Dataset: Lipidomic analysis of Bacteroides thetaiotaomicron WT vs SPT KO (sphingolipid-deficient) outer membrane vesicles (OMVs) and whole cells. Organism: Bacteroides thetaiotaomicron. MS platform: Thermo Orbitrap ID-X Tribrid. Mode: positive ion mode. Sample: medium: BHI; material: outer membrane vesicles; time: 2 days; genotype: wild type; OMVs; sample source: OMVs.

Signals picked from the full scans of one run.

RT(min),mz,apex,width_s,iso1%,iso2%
4.26,425.135,9.1e4,3,-,-
4.26,301.216,8.7e4,2,-,-
4.26,555.092,7.2e4,3,-,-
4.26,492.317,5.3e4,3,-,-
4.27,532.384,4.1e5,5,-,-
4.27,393.309,2.9e5,2,22,-
4.27,268.263,2.9e5,2,19,-
4.27,279.279,1.8e5,3,23,-
4.27,620.437,1.5e5,5,33,-
4.27,424.363,1.2e5,2,26,-
4.27,497.272,1.0e5,3,27,-
4.27,504.320,7.1e4,2,-,-
4.27,576.411,2.5e5,5,-,-
4.27,664.463,9.2e4,5,-,-
4.27,271.227,6.9e4,3,-,-
4.28,309.204,3.6e5,2,14,-
4.28,199.169,1.8e5,2,-,-
4.28,468.390,1.5e5,3,-,-
4.28,353.266,9.8e4,2,-,-
4.28,542.207,6.2e4,2,-,-
4.29,294.277,3.1e5,2,21,-
4.29,287.222,1.5e5,2,-,-
4.29,304.248,1.0e5,2,-,-
4.29,279.232,6.5e4,2,-,-
4.30,675.419,3.3e5,2,74,-
4.30,697.432,2.0e5,2,-,-
4.30,512.416,1.2e5,3,-,-
4.30,719.445,1.1e5,2,-,-
4.30,468.353,8.6e4,3,-,-
4.31,310.936,2.9e5,3,-,-
4.31,400.306,2.2e5,3,-,-
4.31,482.883,2.0e5,4,-,-
4.31,414.895,1.9e5,4,-,-
4.31,352.925,1.5e5,3,-,-
4.31,512.379,1.2e5,3,-,-
4.31,501.200,1.2e5,3,-,-
4.31,487.185,1.1e5,2,-,-
4.31,436.850,1.0e5,3,-,-
4.31,678.478,9.4e4,3,-,-
4.31,478.839,8.3e4,3,-,-
4.31,432.238,7.4e4,3,-,-
4.31,496.898,6.8e4,6,-,-
4.31,228.933,2.8e5,6,-,-
4.31,312.326,2.5e5,2,-,-
4.31,1156.698,2.2e5,2,74,-
4.31,779.376,1.8e5,2,78,-
4.31,302.937,1.7e5,3,-,-
4.31,383.279,1.6e5,2,-,-
4.31,324.893,1.6e5,4,-,-
4.31,1200.724,1.5e5,3,-,-
4.31,484.856,1.4e5,3,-,-
4.31,434.275,1.4e5,2,-,-
4.31,262.217,1.2e5,3,-,-
4.31,288.922,1.2e5,4,-,-
4.31,550.870,1.0e5,3,-,-
4.31,577.414,1.0e5,5,-,-
4.31,708.489,9.9e4,5,-,-
4.31,552.842,9.9e4,3,-,-
4.31,237.164,9.3e4,3,-,-
4.31,324.952,9.1e4,5,-,-
4.31,364.908,8.5e4,5,-,-
4.31,256.906,8.0e4,4,-,-
4.31,446.911,8.0e4,3,-,-
4.31,536.854,7.2e4,4,-,-
4.31,256.965,6.8e4,3,-,-
4.32,1068.646,4.0e5,2,81,-
4.32,444.332,3.5e5,3,-,-
4.32,1112.672,3.1e5,2,66,-
4.32,546.400,2.9e5,3,32,-
4.32,352.319,2.5e5,2,-,-
4.32,338.909,2.4e5,5,-,-
4.32,533.388,2.0e5,2,-,-
4.32,445.336,1.8e5,2,-,-
4.32,298.311,1.8e5,2,-,-
4.32,634.452,1.7e5,3,-,-
4.32,590.426,1.7e5,3,-,-
4.32,406.897,1.5e5,3,-,-
4.32,556.442,1.5e5,3,-,-
4.32,474.884,1.1e5,5,-,-
4.32,328.476,1.0e5,2,-,-
4.32,485.347,9.0e4,2,-,-
4.32,358.891,8.7e4,3,-,-
4.32,458.348,8.6e4,4,-,-
4.32,450.866,8.5e4,3,-,-
4.32,556.405,7.9e4,2,-,-
4.32,488.900,7.5e4,11,-,-
4.33,502.374,2.8e5,3,30,-
4.33,726.513,2.2e5,2,56,-
4.33,468.867,2.0e5,6,-,-
4.33,310.310,1.7e5,6,-,-
4.34,455.288,1.8e5,3,72,-
4.34,848.631,9.9e4,6,-,-
4.34,454.851,7.7e4,2,-,-
4.34,297.082,7.5e4,2,-,-
4.34,788.480,5.3e4,2,-,-
4.34,433.275,6.6e4,2,53,-
4.34,297.046,5.6e4,2,-,-
4.35,395.241,9.8e4,2,-,-
4.36,672.411,3.5e5,3,42,11
4.36,390.285,2.0e5,2,28,-
